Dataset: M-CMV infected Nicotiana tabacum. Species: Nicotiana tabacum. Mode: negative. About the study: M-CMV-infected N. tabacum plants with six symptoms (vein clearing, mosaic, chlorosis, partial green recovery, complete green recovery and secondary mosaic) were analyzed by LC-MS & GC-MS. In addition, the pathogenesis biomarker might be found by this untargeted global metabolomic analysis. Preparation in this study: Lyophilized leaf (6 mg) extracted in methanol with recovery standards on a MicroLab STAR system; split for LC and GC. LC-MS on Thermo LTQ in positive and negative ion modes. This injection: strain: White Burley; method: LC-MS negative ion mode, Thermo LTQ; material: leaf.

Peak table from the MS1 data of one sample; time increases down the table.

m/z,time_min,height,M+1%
673.4,5.08,1.5e3,-
837.4,5.08,1.4e3,-
725.5,5.08,1.4e3,-
773.5,5.08,1.3e3,-
792.9,5.08,1.0e3,-
362.4,5.08,1.0e3,-
719.5,5.08,1.0e3,-
525.4,5.08,1.0e3,-
512.4,5.08,1.0e3,-
426.3,5.09,5.2e3,-
650.4,5.09,3.0e3,-
778.4,5.09,2.7e3,61
326.6,5.09,2.1e3,-
469.5,5.09,2.1e3,-
533.4,5.09,1.7e3,-
929.0,5.09,1.6e3,-
811.5,5.09,1.2e3,-
580.8,5.09,1.2e3,-
689.4,5.10,6.7e3,44
257.2,5.10,4.3e3,-
437.4,5.10,3.5e3,-
651.5,5.10,3.3e3,40
407.3,5.10,2.4e3,-
413.3,5.10,2.2e3,-
500.7,5.10,2.2e3,-
914.5,5.10,2.1e3,-
469.3,5.10,2.1e3,-
389.3,5.10,1.5e3,-
683.3,5.10,1.4e3,-
639.5,5.10,1.3e3,-
732.6,5.10,1.3e3,-
671.1,5.10,1.3e3,-
684.5,5.10,1.2e3,-
565.4,5.10,1.2e3,-
215.2,5.11,4.1e3,-
791.5,5.11,3.0e3,-
402.8,5.11,2.0e3,-
756.8,5.11,1.8e3,-
681.3,5.11,1.8e3,-
550.3,5.11,1.2e3,-
